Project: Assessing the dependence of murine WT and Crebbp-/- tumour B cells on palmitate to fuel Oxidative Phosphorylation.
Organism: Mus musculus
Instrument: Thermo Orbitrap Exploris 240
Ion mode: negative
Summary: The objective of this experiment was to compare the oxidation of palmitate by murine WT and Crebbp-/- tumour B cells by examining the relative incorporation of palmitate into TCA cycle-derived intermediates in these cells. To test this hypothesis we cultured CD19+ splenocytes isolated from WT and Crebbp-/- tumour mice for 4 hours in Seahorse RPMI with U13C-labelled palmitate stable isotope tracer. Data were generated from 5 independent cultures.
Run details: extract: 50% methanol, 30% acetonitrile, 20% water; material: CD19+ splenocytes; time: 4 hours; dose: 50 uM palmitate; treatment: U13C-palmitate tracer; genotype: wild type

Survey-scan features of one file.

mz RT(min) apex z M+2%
237.124 18.69 4.1e5 - -
169.098 18.74 5.2e5 - -
172.958 18.74 4.2e5 - -
105.038 18.76 4.3e4 - -
74.025 18.81 1.2e5 - -
168.961 18.81 4.6e4 - -
96.970 18.82 3.8e5 - -
94.993 18.84 4.4e5 - -
580.258 18.84 9.5e4 - -
165.058 18.87 5.4e4 - -
94.993 18.91 4.2e5 - -
237.124 18.91 4.0e5 - -
83.025 18.94 8.7e4 - -
92.035 18.94 6.1e4 - -
169.098 18.97 5.8e5 - -
172.958 18.99 4.6e5 - -
90.971 18.99 4.1e5 - -
256.890 19.01 4.3e4 - -
196.936 19.02 5.6e4 - -
266.038 19.02 4.1e4 - -
156.943 19.04 1.6e5 - -
74.025 19.04 1.3e5 - -
135.093 19.07 4.5e5 - -
91.022 19.09 5.8e5 - -
195.906 19.11 1.2e5 - -
117.929 19.11 8.1e4 - -
123.946 19.11 3.9e4 - -
114.934 19.11 3.6e4 - -
237.124 19.12 5.3e5 - -
81.046 19.12 4.8e5 - -
162.960 19.12 1.5e5 - -
96.960 19.12 3.6e4 - -
411.958 19.15 4.7e4 - -
81.046 19.17 5.7e5 - -
406.902 19.17 1.3e5 - -
305.994 19.17 8.5e4 - -
240.022 19.17 6.3e4 - -
244.906 19.17 4.7e4 - -
154.041 19.20 6.1e5 - -
140.025 19.20 5.3e5 - -
